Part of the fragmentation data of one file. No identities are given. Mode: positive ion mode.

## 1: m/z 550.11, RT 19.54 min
[207.0689, 343]
[387.1804, 178]
[421.3976, 192]
[429.1930, 346]
[436.3991, 170]
[459.1176, 154]
[489.1427, 158]
[505.1900, 228]
[506.2797, 161]
[527.5743, 138]
[531.2081, 1000]
[532.2339, 824]
[540.0388, 316]
[548.5596, 135]

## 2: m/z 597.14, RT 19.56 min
[434.2016, 183]
[467.1140, 137]
[468.3248, 151]
[481.3317, 219]
[507.1105, 114]
[508.4088, 103]
[535.3324, 124]
[551.0909, 137]
[552.2460, 201]
[566.2328, 185]
[578.2596, 1000]
[579.2784, 475]
[580.3693, 120]
[587.4044, 171]

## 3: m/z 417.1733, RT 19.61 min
[140.0927, 122]
[254.1537, 129]
[303.1705, 286]
[348.1470, 134]
[349.1521, 217]
[370.1673, 132]
[372.1745, 149]
[373.0775, 185]
[381.3273, 187]
[398.2223, 1000]
[399.2389, 945]
[400.2643, 216]
[407.1219, 143]
[408.0197, 298]

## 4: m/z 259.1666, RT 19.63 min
[123.0392, 246]
[139.9884, 617]
[141.0868, 664]
[171.0491, 221]
[190.9353, 239]
[198.1711, 130]
[199.1099, 407]
[213.1776, 273]
[214.2356, 349]
[222.0785, 262]
[223.1127, 164]
[240.1634, 536]
[241.2080, 1000]
[242.1739, 412]

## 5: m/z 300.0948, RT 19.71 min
[209.2054, 129]
[211.2389, 418]
[225.1488, 135]
[241.1742, 1000]
[242.0956, 229]
[254.0683, 122]
[255.0892, 169]
[256.1275, 107]
[270.1083, 174]
[271.1848, 394]
[273.2830, 127]
[281.1360, 713]
[282.1495, 351]
[283.1914, 173]

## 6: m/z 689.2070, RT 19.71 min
[347.1944, 265]
[365.2519, 251]
[467.3522, 82]
[509.2856, 1000]
[510.3687, 129]
[516.9823, 25]
[527.2581, 798]
[528.3392, 96]
[569.2648, 92]
[629.2639, 661]
[630.2706, 123]
[670.3478, 40]
[671.2994, 199]
[672.2584, 38]

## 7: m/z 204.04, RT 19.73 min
[118.1098, 59]
[129.1273, 681]
[136.1255, 163]
[143.0680, 80]
[148.0886, 172]
[155.1564, 116]
[157.1664, 157]
[158.1503, 220]
[160.1756, 60]
[185.1476, 375]
[186.1263, 1000]
[187.2089, 277]
[192.1130, 90]
[195.2493, 62]

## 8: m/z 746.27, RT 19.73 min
[242.1206, 452]
[403.0480, 958]
[404.0662, 207]
[518.2285, 207]
[527.2341, 472]
[543.3050, 276]
[564.7717, 244]
[625.1607, 556]
[630.2931, 217]
[701.2548, 199]
[702.2831, 195]
[727.2753, 793]
[728.2965, 1000]
[729.2687, 361]

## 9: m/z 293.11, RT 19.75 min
[118.1032, 250]
[175.1140, 115]
[176.1371, 41]
[204.0203, 48]
[222.0874, 481]
[232.1554, 37]
[247.1545, 266]
[248.1222, 111]
[249.1792, 72]
[250.2267, 42]
[264.1631, 38]
[274.1161, 261]
[275.1769, 1000]
[276.2805, 76]

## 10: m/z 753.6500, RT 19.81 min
[248.1007, 260]
[249.0982, 375]
[250.0930, 203]
[411.2279, 194]
[429.1004, 509]
[527.1932, 434]
[566.2415, 264]
[623.2999, 256]
[706.9636, 233]
[709.3361, 171]
[710.3669, 193]
[734.3108, 705]
[735.3531, 1000]
[736.3381, 630]

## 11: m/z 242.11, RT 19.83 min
[153.1813, 42]
[165.1372, 157]
[183.1887, 1000]
[184.0896, 33]
[194.2014, 153]
[206.2620, 24]
[207.1549, 30]
[212.0322, 69]
[223.0329, 68]
[224.1104, 290]
[225.2636, 525]

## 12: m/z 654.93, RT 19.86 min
[492.3338, 219]
[509.1840, 196]
[525.2885, 214]
[526.2836, 298]
[527.2379, 234]
[541.5238, 187]
[596.2529, 194]
[609.0769, 323]
[610.2377, 281]
[611.4437, 193]
[635.5699, 549]
[636.2916, 1000]
[637.2104, 654]
[638.3015, 254]

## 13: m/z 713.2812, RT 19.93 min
[527.2007, 516]
[583.2751, 259]
[584.3578, 236]
[592.2319, 245]
[593.2175, 255]
[597.4033, 418]
[638.2870, 242]
[652.1860, 232]
[667.7593, 179]
[668.4357, 359]
[669.4057, 241]
[677.0912, 161]
[694.3329, 1000]
[695.3151, 482]

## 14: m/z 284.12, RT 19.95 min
[153.0562, 163]
[182.1501, 45]
[200.0747, 54]
[207.1138, 901]
[208.1690, 81]
[225.0465, 1000]
[226.1622, 137]
[236.2467, 238]
[237.2496, 80]
[254.1620, 262]
[265.1765, 118]
[266.1636, 292]
[267.1588, 107]
[268.2183, 96]

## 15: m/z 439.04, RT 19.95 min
[277.2046, 193]
[354.2732, 232]
[365.1082, 243]
[371.1984, 305]
[381.1204, 358]
[392.0690, 141]
[393.0638, 143]
[394.1046, 203]
[395.1184, 178]
[420.2202, 1000]
[421.2262, 744]
[422.1790, 156]
[428.9807, 219]
[430.0699, 287]

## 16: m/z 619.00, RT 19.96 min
[400.2592, 162]
[437.3343, 149]
[455.2084, 173]
[489.2908, 174]
[503.3830, 254]
[505.2105, 153]
[534.2148, 174]
[535.1547, 303]
[543.3168, 203]
[573.4023, 191]
[574.2394, 181]
[600.2583, 1000]
[601.2184, 544]
[602.1345, 174]

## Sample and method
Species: Bacillus
Acquired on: LTQ FT
This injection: material: bacterial colony; method: nanoDESI LTQ FT
Dataset: MS/MS networking guided analysis of molecule and gene cluster families - Figure 1
Repository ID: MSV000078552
